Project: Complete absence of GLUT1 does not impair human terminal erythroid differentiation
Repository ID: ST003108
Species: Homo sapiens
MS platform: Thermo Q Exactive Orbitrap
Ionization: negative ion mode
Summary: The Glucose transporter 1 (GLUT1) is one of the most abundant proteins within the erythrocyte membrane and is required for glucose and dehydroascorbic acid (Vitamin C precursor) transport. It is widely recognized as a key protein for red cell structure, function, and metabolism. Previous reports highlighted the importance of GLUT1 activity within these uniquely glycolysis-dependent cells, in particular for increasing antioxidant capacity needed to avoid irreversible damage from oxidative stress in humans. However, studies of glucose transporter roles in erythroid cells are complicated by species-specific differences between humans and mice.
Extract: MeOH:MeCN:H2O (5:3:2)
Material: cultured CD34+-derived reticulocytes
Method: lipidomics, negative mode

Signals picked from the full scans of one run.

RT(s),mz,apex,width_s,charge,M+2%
31,235.134,9.5e4,5,-,-
31,281.176,8.4e4,4,-,-
31,168.002,5.3e4,10,-,-
31,242.051,2.2e4,11,-,-
31,227.140,1.3e4,4,-,-
31,172.105,1.6e4,12,-,-
31,299.186,1.4e4,2,-,-
31,287.129,1.2e5,4,1,-
31,265.050,2.8e4,24,-,-
31,150.001,1.6e4,10,-,-
32,366.109,1.8e4,8,-,-
32,141.011,1.4e4,3,-,-
32,267.124,1.4e5,4,1,-
32,343.130,2.1e4,3,-,-
33,344.187,3.0e4,3,-,-
33,162.892,1.2e5,44,-,-
33,156.894,7.0e4,43,-,-
33,163.060,2.1e4,32,-,-
33,237.471,2.0e4,7,-,-
34,279.160,1.4e5,4,1,-
34,215.165,5.6e4,8,-,-
34,141.190,1.9e4,6,-,-
34,341.161,1.7e4,2,-,-
34,203.947,1.2e4,7,-,-
34,235.097,3.9e4,4,-,-
34,307.155,1.4e5,4,1,-
34,191.107,3.4e4,13,-,-
34,153.091,2.8e4,16,-,-
34,297.171,2.7e4,12,-,-
34,257.240,1.7e4,29,-,-
34,301.144,1.5e4,4,-,-
34,245.106,1.4e4,9,-,-
34,289.033,1.1e4,5,-,-
35,160.892,8.2e4,43,-,-
35,269.140,1.3e4,3,-,-
36,226.994,1.4e4,10,-,-
36,277.145,1.4e5,5,1,-
36,235.978,4.9e4,14,-,-
36,221.191,4.8e4,4,-,-
36,205.159,4.3e4,5,-,-
36,220.146,1.4e4,6,-,-
36,249.135,1.3e4,7,-,-
37,247.170,1.8e5,5,-,-
37,311.186,7.0e4,5,1,-
37,243.160,6.1e4,4,-,-
37,271.109,4.8e4,4,-,-
37,155.107,4.8e4,28,-,-
37,240.059,1.1e4,4,-,-
37,209.154,1.2e5,7,1,-
37,187.133,5.6e4,5,-,-
37,391.174,5.2e4,4,-,-
37,201.904,3.4e4,41,-,-
37,253.097,3.0e4,3,-,-
37,343.130,2.0e4,3,-,-
37,407.148,1.9e4,4,-,-
37,261.136,1.3e4,5,-,-
37,176.935,1.1e4,2,-,-
38,195.102,3.8e4,5,-,-
38,207.138,1.6e4,7,-,-
38,1176.179,1.3e4,8,-,-
38,622.928,1.3e4,3,-,-
38,187.009,1.3e4,8,-,-
38,241.156,1.2e4,2,-,-
38,201.077,1.1e4,7,-,-
38,295.155,1.6e4,3,-,-
38,347.040,1.3e4,2,-,-
38,174.933,1.2e4,3,-,-
38,223.134,1.3e5,7,-,-
38,338.043,1.4e4,2,-,-
38,436.206,1.2e4,4,-,-
40,226.145,1.5e4,26,-,-
40,745.138,1.1e4,5,-,-
40,343.213,2.0e4,3,-,-
40,1177.178,1.7e4,25,-,-
40,150.055,1.7e4,30,-,-
40,237.103,1.6e4,5,-,-
40,174.001,1.1e4,2,-,-
40,164.894,5.0e4,42,-,-
40,268.983,4.6e4,5,-,-
40,143.100,3.7e4,4,-,-
41,235.978,5.9e4,3,-,-
41,312.973,2.0e4,4,-,-
41,263.151,1.6e4,24,-,-
41,307.114,3.4e4,4,-,-
41,201.066,3.2e4,4,-,-
41,594.123,1.4e4,11,-,-
41,325.178,1.4e4,2,-,-
41,273.135,1.3e4,5,-,-
42,285.119,1.0e5,4,1,-
42,319.070,8.8e4,4,-,-
42,320.069,6.2e4,4,-,-
42,204.903,5.2e4,43,-,-
42,299.186,4.0e4,5,-,-
42,261.135,1.3e4,3,-,-
42,159.893,7.9e4,43,-,-
42,301.097,6.5e4,5,-,-
42,309.205,3.6e4,3,-,-
42,202.903,3.4e4,40,-,-
42,321.064,3.3e4,5,-,-
42,201.149,2.9e4,7,-,-
42,165.055,2.3e4,6,-,-
42,191.082,2.2e4,51,-,-
42,189.979,1.6e4,12,-,-
42,196.097,1.4e4,13,-,-
42,141.021,1.4e4,5,-,-
42,147.029,1.3e4,5,-,-
42,267.171,1.1e4,4,-,-
43,243.083,2.1e4,5,-,-
43,203.904,2.0e4,30,-,-
43,211.094,2.0e4,4,-,-
43,179.101,1.9e4,20,-,-
43,240.871,1.7e4,26,-,-
43,160.051,1.4e4,2,-,-
43,347.040,1.4e4,6,-,-
43,181.086,1.0e4,3,-,-
43,125.071,5.7e4,50,-,-
43,267.115,1.5e4,3,-,-
43,327.182,6.6e4,4,-,-
43,249.149,4.4e4,7,-,-
43,139.087,4.1e4,67,-,-
43,248.174,3.0e4,7,-,-
43,162.939,2.8e4,31,-,-
43,202.108,1.5e4,20,-,-
43,237.135,1.5e4,8,-,-
43,240.059,9.9e3,5,-,-
44,143.113,1.0e5,5,-,-
44,140.082,1.9e4,31,-,-
44,234.125,2.7e4,54,-,-
44,147.067,1.6e4,26,-,-
44,239.165,1.4e4,3,-,-
44,234.158,1.3e4,7,-,-
44,260.140,1.1e4,5,-,-
44,132.922,1.0e4,3,-,-
45,172.097,3.5e4,64,-,-
45,221.104,1.3e4,15,-,-
45,213.113,1.2e4,12,-,-
45,143.102,4.1e4,4,-,-
45,196.108,2.6e4,42,-,-
45,168.077,2.0e4,28,-,-
45,180.113,1.7e4,35,-,-
45,187.009,1.5e4,13,-,-
45,225.160,1.1e4,6,-,-
45,209.118,1.0e4,4,-,-
46,153.102,1.1e5,79,-,-
46,161.893,4.9e4,42,-,-
46,158.892,4.7e4,41,-,-
46,203.093,2.8e4,42,-,-
46,252.100,2.6e4,4,-,-
46,170.093,1.5e4,11,-,-
46,219.113,1.4e4,16,-,-
46,301.121,2.0e4,3,-,-
46,177.077,1.8e4,34,-,-
46,252.135,1.5e4,26,-,-
46,246.125,1.4e4,24,-,-
46,206.129,1.4e4,5,-,-
46,241.109,1.1e4,6,-,-
46,174.001,9.5e3,3,-,-
46,180.077,2.2e4,40,-,-
46,262.156,1.8e4,28,-,-
46,238.119,1.5e4,23,-,-
47,167.082,6.7e4,68,-,-
47,155.081,4.6e4,61,-,-
47,194.093,4.2e4,41,-,-
47,134.035,2.6e4,51,-,-
47,186.113,2.4e4,63,-,-
47,177.102,2.3e4,62,-,-
47,175.087,2.0e4,26,-,-
47,139.050,2.0e4,57,-,-
47,474.228,1.6e4,3,-,-
47,227.140,1.6e4,21,-,-
47,241.156,1.4e4,8,-,-
47,264.135,1.4e4,14,-,-
47,301.166,9.8e3,6,-,-
47,209.129,4.5e4,66,-,-
47,311.150,2.6e4,5,-,-
47,168.113,1.9e4,30,-,-
47,152.034,1.7e4,5,-,-
47,241.119,1.3e4,7,-,-
47,151.039,1.3e4,18,-,-
47,308.162,1.2e4,8,-,-
48,331.153,2.6e4,4,-,-
48,347.127,2.3e4,4,-,-
48,407.148,1.6e4,3,-,-
48,164.348,1.0e4,2,-,-
48,231.175,1.1e5,6,-,-
48,391.174,3.5e4,6,-,-
48,164.071,2.7e4,10,-,-
49,265.144,1.9e4,8,-,-
49,237.124,1.4e4,22,-,-
49,1028.159,1.4e4,9,-,-
49,1116.212,1.2e4,5,-,-
49,342.044,1.2e4,4,-,-
49,289.167,1.1e4,7,-,-
49,240.135,1.1e4,10,-,-
49,280.950,1.1e4,5,-,-
49,893.156,1.1e4,5,-,-
49,245.140,1.1e4,5,-,-
49,201.077,1.0e4,7,-,-
49,178.977,1.0e4,3,-,-
49,222.124,3.6e4,39,-,-
49,232.179,1.7e4,6,-,-
49,174.933,1.5e4,7,-,-
50,145.051,1.8e4,30,-,-
50,196.854,1.5e4,21,-,-
50,266.151,1.4e4,15,-,-
50,875.145,1.4e4,18,-,-
50,271.228,1.4e4,9,-,-
50,235.170,1.2e4,6,-,-
50,228.168,9.9e3,2,-,-
50,218.999,9.6e3,5,-,-
50,150.001,9.4e3,3,-,-
50,271.191,1.8e4,5,-,-
50,224.104,1.0e4,3,-,-
51,233.104,1.2e4,10,-,-
51,327.181,8.5e4,4,1,-
51,218.093,1.3e4,10,-,-
51,131.035,1.3e4,5,-,-
51,243.135,1.1e4,7,-,-
51,150.066,1.1e5,61,-,-
51,137.071,1.0e5,72,-,-
51,164.082,1.0e5,53,-,-
51,149.071,9.2e4,65,-,-
51,127.086,8.0e4,55,-,-
51,211.108,6.7e4,68,-,-
51,135.055,3.1e4,57,-,-
51,171.066,3.0e4,44,-,-
51,224.140,2.7e4,38,-,-
51,158.081,2.4e4,63,-,-
51,193.109,1.9e4,29,-,-
51,189.077,1.7e4,27,-,-
51,247.120,1.6e4,24,-,-
51,226.119,1.6e4,15,-,-
51,232.109,1.5e4,11,-,-
51,239.201,1.4e4,11,-,-
51,245.150,1.3e4,5,-,-
51,150.889,1.3e4,13,-,-
51,238.156,1.3e4,20,-,-
51,231.090,1.2e4,5,-,-
51,159.055,1.2e4,5,-,-
51,179.107,1.2e4,2,-,-
51,132.044,1.1e4,4,-,-
51,251.140,1.1e4,4,-,-
52,297.171,1.9e4,7,-,-
52,157.051,1.8e4,28,-,-
52,231.125,1.8e4,30,-,-
52,184.108,1.2e4,2,-,-
52,1176.179,1.2e4,6,-,-
52,234.158,1.0e4,4,-,-
52,306.961,9.8e3,4,-,-
52,225.149,6.0e4,7,-,-
52,307.155,4.1e4,8,-,-
52,251.165,3.4e4,10,-,-
52,240.058,1.4e4,7,-,-
52,202.939,1.1e4,6,-,-
53,263.165,6.8e4,8,-,-
53,249.055,1.1e4,6,-,-
53,1117.211,1.1e4,7,-,-
53,244.120,9.4e3,6,-,-
53,295.155,3.4e4,5,-,-
53,172.105,1.4e4,13,-,-
53,745.139,1.2e4,3,-,-
53,162.019,1.0e4,4,-,-
54,301.144,2.6e4,38,-,-
54,542.254,1.3e4,4,-,-
54,216.992,1.0e4,10,-,-
54,201.015,9.9e3,7,-,-
54,372.166,2.1e4,6,-,-
54,235.961,1.0e4,8,-,-
55,369.192,1.5e4,4,-,-
55,189.979,1.4e4,9,-,-
55,260.141,1.2e4,3,-,-
55,242.005,1.2e4,3,-,-
55,159.014,1.2e4,15,-,-
55,223.097,1.7e4,6,-,-
56,289.145,7.9e4,5,1,-
56,265.181,5.9e4,6,-,-
56,267.160,2.3e4,4,-,-
56,177.066,1.8e4,26,-,-
56,168.002,1.2e4,5,-,-
56,144.065,3.2e4,66,-,-
56,244.061,2.8e4,5,-,-
56,229.180,2.3e4,9,-,-
56,223.108,1.8e4,28,-,-
56,209.118,1.2e4,5,-,-
57,375.158,1.1e5,5,1,42
57,221.118,3.8e4,6,-,-
57,132.922,1.1e4,3,-,-
58,182.081,3.3e4,66,-,-
58,399.202,1.9e4,4,-,-
58,146.081,1.6e4,28,-,-
58,174.954,1.4e4,13,-,-
58,402.177,4.6e4,5,-,-
58,270.207,3.0e4,3,-,-
58,255.135,2.9e4,61,-,-
58,216.124,2.4e4,62,-,-
58,250.156,2.0e4,36,-,-
58,146.024,2.0e4,22,-,-
58,142.050,1.6e4,60,-,-
58,252.074,1.5e4,15,-,-
58,179.859,6.3e4,40,-,-
58,478.198,4.0e4,3,-,-
58,277.093,3.5e4,3,-,-
58,352.076,3.0e4,2,-,-
58,214.153,1.7e4,5,-,-
58,204.026,1.7e4,16,-,-
59,249.186,2.0e5,5,1,-
59,177.859,1.1e5,42,-,-
59,169.122,9.8e4,7,-,-
59,435.187,4.6e4,4,-,-
59,210.848,4.5e4,40,-,-
59,215.009,3.8e4,66,-,-
59,208.848,3.5e4,40,-,-
59,223.145,3.3e4,55,-,-
59,136.050,2.7e4,46,-,-
59,469.055,2.5e4,3,-,-
59,409.096,2.5e4,6,-,-
59,185.092,2.3e4,32,-,-
59,144.056,1.9e4,30,-,-
59,1175.178,1.8e4,8,1,-
59,241.144,2.2e5,4,1,-
59,378.153,1.9e5,4,1,-
59,351.134,1.1e5,4,-,-
59,410.114,1.0e5,4,-,-
59,177.091,1.0e5,4,-,-
59,609.341,9.1e4,3,-,-
59,219.175,7.5e4,4,-,-
59,205.122,6.8e4,4,-,-
59,409.116,5.7e4,4,-,-
59,451.165,5.6e4,5,-,-
59,361.164,5.2e4,3,-,-
59,377.208,5.0e4,4,-,-
59,367.108,4.9e4,3,-,-
59,394.127,4.8e4,3,-,-
59,167.107,4.2e4,9,-,-
59,269.151,4.2e4,66,-,-
59,625.315,4.1e4,2,-,-
59,353.131,3.9e4,3,-,-
59,184.052,3.8e4,4,-,-
59,468.056,3.5e4,4,-,-
59,473.155,3.4e4,3,-,-
59,222.153,3.3e4,3,-,-
59,350.936,2.9e4,4,-,-
59,209.093,2.6e4,37,-,-
59,275.165,2.5e4,6,-,-
59,183.077,2.4e4,50,-,-
59,465.057,2.4e4,3,-,-
59,261.136,1.8e4,14,-,-
59,177.967,1.8e4,11,-,-
59,199.108,1.7e4,26,-,-
60,218.006,1.1e5,121,-,-
60,218.094,9.3e4,4,-,-
60,297.171,6.4e4,4,-,-
60,457.182,5.5e4,4,-,-
60,471.055,4.7e4,4,-,-
60,214.189,4.6e4,60,-,-
60,186.157,4.2e4,39,-,-
60,412.075,4.1e4,5,-,-
60,137.891,4.0e4,4,-,-
60,236.482,3.4e4,2,-,-
60,191.107,3.3e4,10,-,-
60,248.140,3.3e4,60,-,-
60,743.140,3.2e4,64,-,-
60,315.158,3.0e4,4,-,-
60,193.123,2.9e4,4,-,-
60,473.239,2.7e4,4,-,-
60,170.081,2.6e4,48,-,-
60,182.009,2.0e4,59,-,-
60,211.170,2.0e4,60,-,-
60,369.105,1.9e4,3,-,-
61,174.860,1.1e5,42,-,-
61,292.650,7.4e4,2,-,-
61,269.249,7.0e4,66,-,-
61,182.861,6.9e4,42,-,-
61,235.134,6.9e4,7,-,-
61,206.850,4.6e4,40,-,-
61,197.129,3.8e4,54,-,-
61,168.102,3.6e4,66,-,-
61,162.066,3.5e4,46,-,-
61,1025.163,3.3e4,42,-,-
61,235.726,3.3e4,2,-,-
61,325.166,3.2e4,4,-,-
61,413.134,2.7e4,3,-,-
61,214.846,2.5e4,39,-,-
61,215.093,2.4e4,62,-,-
61,156.066,2.4e4,63,-,-
61,257.151,2.3e4,59,-,-
61,228.124,2.3e4,28,-,-
61,207.102,2.2e4,5,-,-
61,212.129,2.2e4,38,-,-
61,232.109,1.6e4,6,-,-
61,271.228,1.6e4,7,-,-
61,143.045,1.3e5,65,-,-
61,182.856,6.3e4,41,-,-
61,220.995,3.8e4,60,-,-
61,214.851,3.0e4,43,-,-
61,201.149,2.6e4,9,-,-
61,235.170,2.1e4,3,-,-
61,162.048,1.4e4,12,-,-
61,1117.210,1.3e4,12,-,-
61,212.849,7.2e4,41,-,-
